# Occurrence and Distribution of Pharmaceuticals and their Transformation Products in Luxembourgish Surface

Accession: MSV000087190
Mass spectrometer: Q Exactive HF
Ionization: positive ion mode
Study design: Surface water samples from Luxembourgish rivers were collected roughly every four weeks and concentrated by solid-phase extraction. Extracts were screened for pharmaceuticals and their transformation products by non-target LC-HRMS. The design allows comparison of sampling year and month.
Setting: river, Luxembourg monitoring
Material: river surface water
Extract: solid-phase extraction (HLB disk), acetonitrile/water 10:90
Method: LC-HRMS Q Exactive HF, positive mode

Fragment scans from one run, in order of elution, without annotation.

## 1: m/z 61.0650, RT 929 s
(61.011,36)
(61.040,19)
(61.065,100)

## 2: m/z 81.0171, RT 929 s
(53.039,1)
(61.011,1)
(63.007,22)
(64.014,5)
(64.986,2)
(65.994,60)
(79.054,2)
(81.017,100)

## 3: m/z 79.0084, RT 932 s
(61.011,35)
(62.019,8)
(62.990,3)
(63.998,100)

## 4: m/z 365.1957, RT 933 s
(81.070,9)
(95.086,12)
(107.086,10)
(109.065,8)
(109.102,8)
(121.065,9)
(121.101,12)
(123.081,12)
(135.117,8)
(145.102,8)
(147.081,8)
(149.097,10)
(159.117,8)
(163.112,8)
(165.091,9)
(171.117,9)
(185.133,8)
(187.113,7)
(191.107,7)
(203.107,9)
(209.220,8)
(213.128,7)
(231.139,7)
(241.159,8)
(259.134,10)
(283.133,8)
(283.170,11)
(287.165,8)
(301.180,12)
(319.154,10)
(319.191,10)
(329.175,16)
(333.168,9)
(347.147,13)
(347.184,24)
(365.194,100)

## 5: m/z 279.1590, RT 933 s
(81.070,10)
(83.049,7)
(95.086,10)
(107.086,15)
(109.065,7)
(119.086,7)
(121.101,8)
(123.081,9)
(133.101,8)
(135.081,7)
(135.117,7)
(145.101,8)
(149.024,15)
(157.102,8)
(159.117,9)
(163.112,10)
(173.133,16)
(175.112,8)
(177.091,15)
(191.107,7)
(191.143,12)
(195.102,7)
(201.091,7)
(201.128,12)
(205.086,7)
(215.107,9)
(215.143,15)
(219.102,16)
(219.138,22)
(233.118,8)
(233.154,28)
(243.138,16)
(247.132,11)
(261.112,8)
(261.149,36)
(279.158,100)

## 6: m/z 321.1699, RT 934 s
(81.070,7)
(95.086,6)
(107.086,7)
(109.101,9)
(119.086,9)
(121.101,9)
(123.081,6)
(133.101,6)
(137.096,7)
(145.101,7)
(159.117,8)
(163.112,7)
(173.096,6)
(177.091,7)
(187.148,7)
(189.128,9)
(191.107,6)
(201.128,7)
(215.107,6)
(215.144,9)
(219.138,6)
(229.123,7)
(229.159,9)
(243.138,11)
(247.133,7)
(257.153,17)
(261.148,17)
(275.128,7)
(275.164,21)
(285.148,13)
(285.184,7)
(289.142,7)
(303.121,7)
(303.158,32)
(303.194,9)
(321.168,100)

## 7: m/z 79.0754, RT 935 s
(61.011,35)
(62.019,8)
(62.990,4)
(63.998,100)

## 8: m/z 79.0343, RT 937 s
(61.011,34)
(62.019,8)
(62.990,4)
(63.998,100)

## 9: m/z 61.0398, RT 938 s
(61.011,33)
(61.040,16)
(61.065,100)

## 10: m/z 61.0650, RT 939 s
(61.011,39)
(61.040,19)
(61.065,100)

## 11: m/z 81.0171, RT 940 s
(61.011,1)
(63.007,22)
(64.014,5)
(64.986,2)
(65.994,60)
(79.054,2)
(81.017,100)

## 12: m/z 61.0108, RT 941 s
(61.011,38)
(61.040,19)
(61.065,100)

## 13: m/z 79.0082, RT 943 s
(61.011,35)
(62.019,8)
(62.990,4)
(63.998,100)

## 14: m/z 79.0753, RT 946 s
(61.011,34)
(62.019,8)
(62.990,4)
(63.998,100)

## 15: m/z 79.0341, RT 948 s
(61.011,35)
(62.019,8)
(62.990,4)
(63.998,100)

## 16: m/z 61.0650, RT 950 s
(61.011,42)
(61.040,19)
(61.065,100)

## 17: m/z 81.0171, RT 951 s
(61.011,1)
(63.007,21)
(64.014,5)
(64.986,2)
(65.994,58)
(79.054,2)
(81.017,100)

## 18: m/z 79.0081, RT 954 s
(61.011,34)
(62.019,8)
(62.990,3)
(63.998,100)

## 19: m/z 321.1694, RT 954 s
(81.070,6)
(95.086,9)
(97.065,6)
(107.086,10)
(109.065,8)
(109.101,9)
(111.081,7)
(119.086,6)
(121.101,8)
(123.080,7)
(133.101,8)
(135.081,9)
(139.076,6)
(145.101,6)
(147.117,6)
(149.096,6)
(159.117,7)
(163.075,6)
(163.112,6)
(175.112,6)
(187.112,6)
(201.128,8)
(229.159,7)
(233.154,6)
(243.138,8)
(247.132,6)
(257.154,16)
(257.190,7)
(261.149,21)
(275.165,17)
(285.148,15)
(285.185,8)
(289.142,14)
(303.159,32)
(303.196,8)
(321.168,100)

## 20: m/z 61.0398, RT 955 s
(61.011,30)
(61.040,16)
(61.065,100)

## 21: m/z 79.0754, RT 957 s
(61.011,35)
(62.019,9)
(62.990,4)
(63.998,100)

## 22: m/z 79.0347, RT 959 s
(61.011,34)
(62.019,8)
(62.990,4)
(63.998,100)

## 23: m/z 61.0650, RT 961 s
(61.011,35)
(61.040,17)
(61.065,100)

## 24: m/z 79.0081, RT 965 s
(61.011,34)
(62.019,8)
(62.990,4)
(63.998,100)

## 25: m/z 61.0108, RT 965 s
(61.011,35)
(61.040,17)
(61.065,100)

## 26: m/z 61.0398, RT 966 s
(61.011,39)
(61.040,17)
(61.065,100)

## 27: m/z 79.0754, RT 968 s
(61.011,35)
(62.019,8)
(62.990,4)
(63.998,100)

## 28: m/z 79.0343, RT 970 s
(61.011,34)
(62.019,8)
(62.990,4)
(63.998,100)

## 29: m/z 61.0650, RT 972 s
(61.011,30)
(61.040,15)
(61.065,100)

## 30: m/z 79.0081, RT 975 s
(61.011,35)
(62.019,8)
(62.990,4)
(63.998,100)

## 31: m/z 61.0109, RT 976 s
(61.011,29)
(61.040,16)
(61.065,100)

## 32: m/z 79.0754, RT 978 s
(61.011,35)
(62.019,9)
(62.990,4)
(63.998,100)

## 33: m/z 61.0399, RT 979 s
(61.011,29)
(61.040,16)
(61.065,100)

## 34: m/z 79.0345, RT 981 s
(61.011,35)
(62.019,8)
(62.990,4)
(63.998,100)

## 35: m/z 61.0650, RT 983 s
(61.011,32)
(61.040,16)
(61.065,100)

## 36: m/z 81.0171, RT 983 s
(61.011,1)
(63.007,21)
(64.014,5)
(64.986,2)
(65.994,59)
(79.054,2)
(81.017,100)

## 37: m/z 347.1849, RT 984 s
(81.070,4)
(95.086,6)
(107.086,8)
(109.101,8)
(119.086,4)
(121.101,6)
(123.081,5)
(133.101,4)
(135.081,5)
(137.096,4)
(145.102,4)
(149.096,5)
(159.117,4)
(161.096,4)
(163.112,4)
(165.091,4)
(187.112,4)
(189.091,4)
(213.128,5)
(231.138,4)
(241.122,4)
(241.159,4)
(255.175,6)
(269.154,5)
(273.148,4)
(283.170,10)
(287.164,8)
(287.201,4)
(301.180,17)
(311.164,7)
(311.201,5)
(315.159,6)
(329.138,6)
(329.174,21)
(329.210,9)
(347.184,100)

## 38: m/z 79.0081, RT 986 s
(61.011,35)
(62.019,8)
(62.990,4)
(63.998,100)

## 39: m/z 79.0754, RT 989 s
(61.011,34)
(62.019,8)
(62.990,4)
(63.998,100)

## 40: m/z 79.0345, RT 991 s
(61.011,34)
(62.019,8)
(62.990,4)
(63.998,100)
